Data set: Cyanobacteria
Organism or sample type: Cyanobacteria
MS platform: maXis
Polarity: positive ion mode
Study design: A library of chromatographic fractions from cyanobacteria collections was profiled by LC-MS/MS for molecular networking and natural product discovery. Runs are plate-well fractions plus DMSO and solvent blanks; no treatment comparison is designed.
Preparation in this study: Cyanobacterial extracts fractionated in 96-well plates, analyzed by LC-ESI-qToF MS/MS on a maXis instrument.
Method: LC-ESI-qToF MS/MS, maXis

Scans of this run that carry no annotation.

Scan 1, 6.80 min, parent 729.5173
MZ|I(rel) (%)
392.276|100
360.250|35
393.280|18
727.459|17
351.220|9
285.182|9
185.013|8
226.950|8
140.108|8
48.042|8
235.186|7
295.123|7
371.166|7
173.060|7
197.067|7
394.279|7
534.827|7
619.957|7
135.116|7
195.074|7
395.296|7
415.845|7
347.162|6
215.188|6
282.139|6
364.226|6
390.257|6
227.130|6
304.146|6
441.327|6
212.200|6
247.100|6
511.862|6
528.329|6
651.953|6
205.090|6

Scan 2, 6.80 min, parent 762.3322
MZ|I(rel) (%)
694.366|100
695.365|28
360.248|28
392.279|24
482.218|15
696.378|14
716.348|11
387.887|11
480.251|9
677.253|9
488.801|8
713.024|8
321.109|8
674.759|8
392.862|8
684.269|8
685.973|8
322.117|8
660.570|8
720.233|8
727.059|8
179.105|7
571.399|7
603.149|7
717.362|7
234.109|7
343.125|7
752.404|7
358.117|7
715.955|7
733.503|7
744.248|7
361.241|6
697.368|6
743.502|5
424.232|5

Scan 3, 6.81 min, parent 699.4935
MZ|I(rel) (%)
360.251|100
361.254|36
696.370|27
695.370|26
697.377|11
484.221|9
483.217|8
362.252|4
482.211|4
597.300|2
579.293|2
596.301|2
485.224|2
694.355|1
482.256|1
578.297|1
386.160|1
392.276|1
269.091|1
365.271|1
577.285|1
279.143|1
381.185|1
696.835|1
346.175|1
360.757|1
244.124|1
555.286|1

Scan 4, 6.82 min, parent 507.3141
MZ|I(rel) (%)
360.252|100
249.021|72
199.113|66
212.204|59
244.977|56
504.244|54
243.122|52
292.857|52
210.115|50
376.200|49
250.188|43
363.129|43
436.287|43
505.342|43
131.088|42
381.192|42
421.222|42
179.964|41
378.265|41
464.187|40
229.087|39
260.884|39
317.852|39
319.874|39
382.189|39
467.176|38
505.231|29

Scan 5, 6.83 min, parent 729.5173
MZ|I(rel) (%)
392.277|100
393.279|32
361.252|30
360.249|29
727.459|19
394.282|11
303.137|10
127.886|10
362.251|10
360.294|10
111.085|9
670.408|9
121.942|8
244.093|8
385.234|8
230.052|8
295.188|8
661.752|8
365.207|7
727.349|7
597.419|7
399.163|7
447.251|7
725.542|7
506.235|7
726.367|7
242.925|7
281.170|7
133.097|6
433.307|6
606.061|6
396.281|6
571.474|6
395.290|6
356.267|5

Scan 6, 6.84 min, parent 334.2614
MZ|I(rel) (%)
138.091|100
156.103|60
97.065|50
110.097|43
252.158|41
163.151|28
289.157|27
258.281|23
191.111|23
147.113|22
139.092|22
181.087|22
195.099|22
158.118|21
234.040|21
269.192|21
307.159|21
233.110|20
223.061|20
280.190|20
112.116|19
159.122|19
319.227|19
242.084|19
140.110|18
177.124|18
149.092|18
153.020|18
195.130|18
207.094|18
143.080|17
235.134|17
291.170|17
95.086|17
139.115|17
322.196|17

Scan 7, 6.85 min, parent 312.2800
MZ|I(rel) (%)
280.263|100
281.263|34
137.097|9
310.128|9
293.089|8
271.129|8
143.152|8
155.101|7
170.151|7
214.847|7
243.093|6
133.099|6
310.314|6
210.184|6
310.241|6
158.971|6
291.187|6

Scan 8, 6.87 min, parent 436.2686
MZ|I(rel) (%)
360.250|100
361.256|33
358.233|28
359.243|14
349.236|13
268.168|11
350.208|9
350.242|8
367.243|7
348.232|7
415.695|6
198.093|6
390.235|6
247.137|6
434.283|6
353.249|6
145.082|6
311.191|6
117.069|5
310.233|5
133.101|5
312.959|5
335.178|5
217.071|5
335.127|5
370.038|5
392.184|5
185.084|5
266.274|5
323.186|5
149.096|5
238.208|5
376.212|5
389.212|5
168.072|5
212.201|5

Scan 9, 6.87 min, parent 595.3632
MZ|I(rel) (%)
518.299|100
247.050|93
593.820|77
360.261|75
269.127|67
525.218|67
529.162|67
576.368|67
251.165|66
285.119|66
453.083|66
238.125|64
469.239|64
585.280|64
587.682|64
109.028|62
184.078|62
199.098|62
542.811|62
435.372|61
503.248|61
213.202|59
227.061|59
538.290|57
338.273|48

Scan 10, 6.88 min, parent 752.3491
MZ|I(rel) (%)
360.251|100
361.252|24
419.180|13
418.256|12
416.251|10
357.180|10
313.185|9
270.183|9
415.926|9
360.301|8
358.233|8
412.282|8
412.946|8
230.131|8
209.103|8
304.205|8
325.175|8
750.494|8
155.105|8
259.135|8
295.160|8
354.248|8
376.228|8
694.072|8
365.119|7
416.202|7
685.425|7
413.316|7
733.293|7
175.150|7
299.171|7
259.017|7
449.282|7
707.306|7
719.347|7
347.111|7

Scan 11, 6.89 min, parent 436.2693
MZ|I(rel) (%)
360.251|100
361.258|22
349.235|17
390.238|16
418.267|11
217.068|10
366.236|9
309.204|9
270.180|9
419.282|8
391.241|8
348.230|7
297.940|7
298.119|7
308.157|6
308.193|6
338.267|6
139.113|6
227.071|6
348.199|6
402.258|6
213.120|6
340.174|6
201.054|6
225.215|6
289.149|6
205.125|6
262.078|6
105.071|5
273.181|5
310.174|5
275.208|5
426.732|5
335.215|5
337.230|5
359.222|5

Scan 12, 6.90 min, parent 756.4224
MZ|I(rel) (%)
360.250|100
361.254|25
419.184|11
360.296|10
420.284|9
420.192|7
287.696|6
366.139|6
324.192|6
183.118|6
288.909|5
363.254|5
281.107|5
269.117|5
523.245|5
230.122|5
422.328|5
674.180|5
165.023|5
190.135|5
317.128|5
360.086|5
483.255|5
416.279|5
751.362|4
217.114|4
315.100|4
360.211|4
362.229|4
394.224|4
446.258|4
474.193|4
478.298|4
547.355|4
362.258|4
419.242|4

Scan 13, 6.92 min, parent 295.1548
MZ|I(rel) (%)
123.115|100
293.150|90
289.153|78
160.137|72
275.165|54
252.894|52
277.166|51
139.076|50
169.033|50
223.129|49
177.127|48
178.986|48
293.237|48
279.226|47
151.118|46
162.020|45
135.125|43
183.064|43
209.106|43
109.101|42
161.095|42
185.133|42
125.055|41
183.139|41
293.300|41
125.095|40
169.077|40
170.013|40
179.137|40
249.216|39
277.218|39
251.236|38
254.142|38
219.098|36

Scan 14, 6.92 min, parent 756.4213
MZ|I(rel) (%)
360.250|100
361.251|25
419.182|14
360.366|11
420.286|10
418.271|9
302.088|8
491.203|7
418.321|7
742.431|7
418.390|7
419.099|7
302.216|6
445.204|6
307.149|6
454.270|6
454.347|6
712.437|6
710.253|6
753.398|6
348.143|6
417.206|6
645.328|6
334.112|6
362.254|6
674.238|6
422.328|6
482.862|6
295.181|5
752.353|5
420.181|5
434.244|5
517.104|5
336.148|5
361.167|5
419.470|5

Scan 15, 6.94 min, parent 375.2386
MZ|I(rel) (%)
355.672|100
122.097|65
373.274|45
296.206|42
286.189|42
328.179|42
357.158|42
328.911|39
211.059|36
307.093|36
276.190|35
341.196|33
171.115|33
373.116|33
259.183|31
273.138|31
297.133|31
331.327|31
239.928|30
271.128|30
344.210|30
373.171|30
123.101|30
257.201|30
319.372|30
323.122|30
239.180|29
252.193|29
335.193|29
372.292|29
105.072|28
131.089|28
307.153|28
319.221|28
360.289|28
151.091|27

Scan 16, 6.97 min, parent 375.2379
MZ|I(rel) (%)
355.671|100
122.097|31
264.187|31
230.158|27
257.207|27
345.762|27
275.201|26
323.189|26
372.284|24
110.108|24
235.115|23
260.195|23
293.252|23
337.214|23
251.124|22
262.946|22
224.120|22
333.907|22
372.158|22
217.199|21
249.072|21
271.129|21
356.168|21
358.262|21
94.070|21
105.070|21
221.022|21
233.194|21
244.208|21
353.234|21
356.665|21
148.072|20
158.101|20
176.068|20
270.863|20
276.192|20

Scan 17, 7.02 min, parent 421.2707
MZ|I(rel) (%)
419.275|100
205.136|21
419.178|21
143.092|20
305.160|20
396.179|20
133.081|19
215.083|19
109.064|19
151.074|19
338.136|19
419.212|17
133.102|16
149.094|16
226.951|16
359.350|16
117.067|16
326.896|15
419.742|15
186.063|15
383.162|15
394.212|15
363.211|14
288.922|14
307.222|12

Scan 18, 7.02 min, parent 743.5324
MZ|I(rel) (%)
406.294|100
360.251|43
407.294|28
361.253|10
408.298|9
743.542|8
362.258|7
163.007|6
404.231|6
658.812|5
162.093|5
741.466|4
420.309|4
240.191|4
741.555|4
147.120|4
226.951|4
539.255|4
557.888|4
581.257|4
712.286|4
220.937|4
307.191|4
719.261|4
316.076|3
376.290|3
697.111|3
363.209|3
738.428|3
364.165|3
373.257|3
739.402|3
189.124|3
234.187|3
491.221|3
515.245|3

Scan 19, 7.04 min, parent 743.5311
MZ|I(rel) (%)
406.293|100
407.293|40
360.253|22
361.254|10
408.299|7
158.966|5
170.096|4
177.092|4
150.087|4
163.108|4
464.718|4
485.235|4
174.109|4
255.215|4
363.193|3
111.064|3
159.117|3
235.186|3
316.993|3
568.368|3
254.132|3
405.054|3
195.096|3
404.262|3
544.700|3
404.222|3
159.999|3
403.221|3
408.269|3
719.400|3
723.431|3
355.129|3
724.534|3
187.087|3
288.729|3
291.197|3

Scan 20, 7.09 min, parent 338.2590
MZ|I(rel) (%)
158.118|100
140.107|80
163.148|13
336.249|13
112.112|12
181.157|12
320.262|11
159.121|11
207.102|9
135.117|8
200.863|8
225.209|7
95.086|7
276.944|7
263.117|7
112.131|7
141.110|7
162.141|7
232.920|6
317.047|6
145.123|6
164.147|6
121.100|6
129.064|6
137.132|6
198.994|6
222.190|6
117.064|6
276.895|6
93.071|6
114.097|6
320.330|6
322.842|5
107.084|5
282.206|5

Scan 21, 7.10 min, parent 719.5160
MZ|I(rel) (%)
382.275|100
383.282|41
360.250|26
318.278|22
202.137|16
362.412|11
563.732|11
379.191|10
625.351|10
177.031|10
389.076|10
179.087|9
376.247|9
454.296|9
612.743|9
381.221|9
700.478|9
232.092|8
385.261|8
323.129|8
517.115|8
573.309|8
655.454|8
717.405|8
189.097|8
226.952|8
243.944|8
382.792|8
439.085|8
447.895|8
472.072|8
205.059|8
261.212|8
319.191|8
319.276|8
351.269|8

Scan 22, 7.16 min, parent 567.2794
MZ|I(rel) (%)
421.236|100
494.262|54
479.241|47
565.372|39
158.966|33
436.254|33
422.242|26
493.261|26
539.258|24
523.280|23
362.916|22
158.933|22
476.265|22
507.309|22
363.876|20
550.329|20
429.758|20
429.164|19
538.250|19
553.382|19
407.228|19
283.099|18
483.180|18
227.142|18
231.176|18
405.202|18
139.110|17
256.122|17
371.156|17
385.124|17
427.237|17
427.389|17
560.824|17
564.587|17
156.041|17
466.223|17

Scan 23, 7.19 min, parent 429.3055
MZ|I(rel) (%)
226.951|100
251.083|82
189.162|66
363.216|62
270.313|61
413.207|57
427.374|54
247.062|52
369.257|52
250.138|51
417.181|51
409.183|48
320.301|47
174.093|46
342.859|46
138.096|44
227.152|44
360.245|44

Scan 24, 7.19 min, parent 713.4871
MZ|I(rel) (%)
376.247|100
360.250|57
377.251|24
361.253|20
378.259|9
651.298|7
191.064|6
442.210|6
226.952|6
374.227|6
711.877|6
101.056|6
360.884|6
301.113|5
375.218|5
379.253|5
711.569|5
172.111|5
194.186|5
343.154|5
379.850|5
666.360|5
711.393|5
363.262|5
263.863|5
289.921|5
517.293|5
326.058|5
377.329|5
697.416|5
352.120|5
379.664|5
710.321|5
276.150|5
436.104|5
227.125|4

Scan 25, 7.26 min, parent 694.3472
MZ|I(rel) (%)
360.249|100
482.212|23
483.221|18
577.286|15
382.269|14
361.255|12
480.247|10
268.097|9
288.912|9
359.215|9
164.211|8
105.085|8
420.897|8
354.263|8
522.294|7
577.357|7
212.204|7
134.079|7
338.279|7
530.789|7
580.892|7
625.376|7
151.110|7
416.214|7
481.258|7
175.032|6
367.206|6
657.382|6
675.530|6
316.150|6
375.668|6
613.571|6
199.025|6
313.195|6
406.284|6
598.086|6

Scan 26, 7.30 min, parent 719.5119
MZ|I(rel) (%)
382.270|100
383.273|24
360.254|13
384.280|6
329.259|3
361.253|3
360.291|3
197.061|2
288.919|2
328.263|2
447.407|2
620.404|2
158.963|2
451.225|2
109.100|2
312.189|2
452.147|2
717.363|2
220.163|2
362.940|2
389.186|2
568.236|2
689.241|2
362.265|2
463.118|2
238.211|2
449.949|2
548.660|2
207.134|2
377.113|2
382.205|2
489.242|2
226.948|2
441.997|2
385.832|2
541.097|2

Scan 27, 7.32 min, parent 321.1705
MZ|I(rel) (%)
319.230|100
172.119|96
185.133|94
173.133|85
147.113|81
213.164|79
280.940|79
302.222|77
208.951|74
145.097|72
253.074|72
278.208|72
171.117|70
186.131|70
227.152|70
319.191|70
113.062|68
173.112|68
174.143|68
299.130|68
287.210|66
255.174|60

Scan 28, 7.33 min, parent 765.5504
MZ|I(rel) (%)
382.273|100
406.292|69
383.273|37
407.292|28
348.290|13
321.178|10
365.260|10
360.251|8
384.271|7
398.244|6
300.198|5
395.810|5
405.772|5
411.215|5
609.840|5
599.328|5
633.105|5
175.116|5
195.030|5
360.309|5
195.116|5
361.262|5
422.291|5
696.376|5
366.699|5
376.242|5
399.335|5
747.455|5
209.034|5
462.122|5
163.106|4
234.198|4
322.158|4
408.294|4
476.237|4
619.363|4

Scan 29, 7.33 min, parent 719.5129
MZ|I(rel) (%)
382.270|100
383.273|29
360.250|16
360.293|7
398.254|6
361.257|6
384.275|6
328.278|5
376.252|5
264.141|5
606.316|4
362.257|4
294.095|4
389.261|4
393.253|4
482.280|4
227.143|4
330.273|4
437.264|4
541.838|4
359.184|3
364.264|3
384.313|3
393.197|3
595.383|3
641.481|3
279.714|3
328.897|3
364.302|3
372.958|3
396.222|3
717.374|3
717.826|3
316.175|3
714.396|3
149.075|3

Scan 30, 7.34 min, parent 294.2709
MZ|I(rel) (%)
184.170|100
133.109|91
161.149|72
242.125|71
170.151|65
240.092|65
259.110|65
247.206|63
252.270|60
160.133|59
226.951|57
292.189|57
149.092|56
172.121|56
175.103|56
199.050|56
218.165|56
224.075|54
177.163|53
196.168|53
95.084|51
252.141|51
277.211|51

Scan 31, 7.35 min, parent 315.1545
MZ|I(rel) (%)
195.145|100
137.136|98
119.022|90
253.087|85
111.983|83
313.252|82
149.130|77
225.089|77
208.069|75
149.067|73
278.215|73
167.000|70
228.070|70
235.125|70
132.077|68
175.074|68
150.099|67
163.144|67
185.068|67
245.086|67
141.118|63
207.005|63
215.066|63
152.010|62
237.088|62
153.023|60
185.049|60
211.117|60
230.068|60
112.987|58
151.042|58
176.079|58
205.014|58
251.102|58
207.066|55
277.217|53

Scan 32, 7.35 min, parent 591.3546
MZ|I(rel) (%)
315.163|100
333.172|31
316.169|25
317.209|14
334.182|11
299.186|8
311.116|7
263.130|6
378.142|6
314.839|6
135.123|6
349.176|6
574.310|6
341.188|5
349.279|5
588.458|5
318.207|5
589.414|5
147.115|5
219.069|5
237.088|5
317.082|5
381.236|5
321.180|5
416.186|5
301.123|4
155.100|4
318.165|4
260.210|4
263.159|4
309.193|4
589.492|4
193.031|4
326.296|4
455.769|4
159.119|4

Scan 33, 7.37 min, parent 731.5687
MZ|I(rel) (%)
406.290|100
348.285|41
407.294|37
360.250|21
349.289|16
361.255|11
408.296|7
350.291|3
397.201|3
104.065|3
410.104|3
420.215|3
449.243|3
594.270|3
405.310|3
407.119|3
339.283|3
349.357|3
348.364|3
356.890|3
383.271|3
389.275|3
403.969|3
232.073|3
234.179|3
249.093|3
409.286|3
212.199|3
405.222|3
505.428|3
658.391|3
535.213|3
457.154|3
322.176|2
380.278|2
362.256|2

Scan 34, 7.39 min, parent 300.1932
MZ|I(rel) (%)
135.046|100
236.154|80
153.022|77
169.100|67
211.152|64
293.115|64
133.094|61
221.105|61
277.060|61
164.954|59
222.992|59
105.074|55
236.044|55
238.168|55
155.085|54
189.113|54
186.223|52

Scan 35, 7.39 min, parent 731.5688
MZ|I(rel) (%)
406.292|100
348.285|47
407.296|29
360.247|23
349.287|10
408.294|7
361.247|6
409.298|6
261.161|3
594.387|3
90.976|3
165.089|3
612.811|3
445.262|3
498.237|3
207.162|3
237.027|3
322.186|3
349.187|3
362.242|3
383.158|3
423.268|3
260.046|3
377.967|3
383.276|3
684.300|3
279.058|3
348.149|3
474.236|3
195.096|2
614.335|2
728.481|2
382.264|2

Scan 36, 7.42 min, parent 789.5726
MZ|I(rel) (%)
406.292|100
407.184|40
407.297|37
241.119|31
360.244|15
408.299|14
408.194|11
409.186|10
361.262|9
443.224|9
189.099|8
396.718|8
406.431|7
211.029|7
209.141|6
278.862|6
169.922|6
241.154|6
403.250|6
433.129|6
402.239|6
604.244|6
242.119|6
787.410|6
375.155|5
404.778|5
702.466|5
157.137|5
279.181|5
786.509|5
573.252|5
663.048|5
769.457|5
786.553|4

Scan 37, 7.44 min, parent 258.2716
MZ|I(rel) (%)
256.260|100
185.135|59
108.062|58
105.070|57
209.098|55
256.299|54
161.132|50
144.910|46
178.985|45
211.074|45
91.056|44
207.171|44
228.170|42
188.986|36
241.192|32

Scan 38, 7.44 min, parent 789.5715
MZ|I(rel) (%)
406.292|100
407.181|69
241.118|45
189.049|43
360.249|24
407.292|23
408.185|20
242.119|18
361.261|17
408.291|16
451.144|9
655.102|9
407.401|8
170.065|8
652.217|8
730.913|7
174.098|7
346.073|7
133.065|7
190.055|7
211.036|6
543.288|6
409.300|6
479.225|6
195.005|6
405.207|6
243.121|6
429.157|6
219.133|6
287.122|5
406.185|5
463.329|5
375.098|5
510.138|5
549.401|5
575.255|5

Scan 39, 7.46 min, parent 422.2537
MZ|I(rel) (%)
266.154|100
413.758|70
167.106|68
275.053|66
253.153|65
305.087|63
153.067|62
299.146|62
395.150|62
229.091|61
327.238|61
223.227|59
144.053|55
105.013|54
133.099|54
267.158|54
321.239|54
204.071|53
311.265|53
358.234|53
181.125|51
217.073|51
338.140|51
308.175|50
405.223|50
162.098|49
297.164|49
333.021|47
340.215|47
268.162|42
402.292|39

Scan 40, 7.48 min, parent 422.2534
MZ|I(rel) (%)
267.157|100
219.137|67
387.746|47
329.250|46
345.232|42
406.319|42
391.163|41
167.080|41
158.122|39
220.934|39
408.310|39
419.702|37
311.184|36
376.220|36
215.182|34
216.109|34
226.960|34
238.122|34
405.339|34
420.318|34
142.125|34
304.997|34
161.061|33
185.096|33
310.178|33
420.286|33
107.088|32
299.152|32
245.077|31
275.172|31
333.202|31
143.004|30
273.803|30
288.929|30
313.171|30
322.171|30
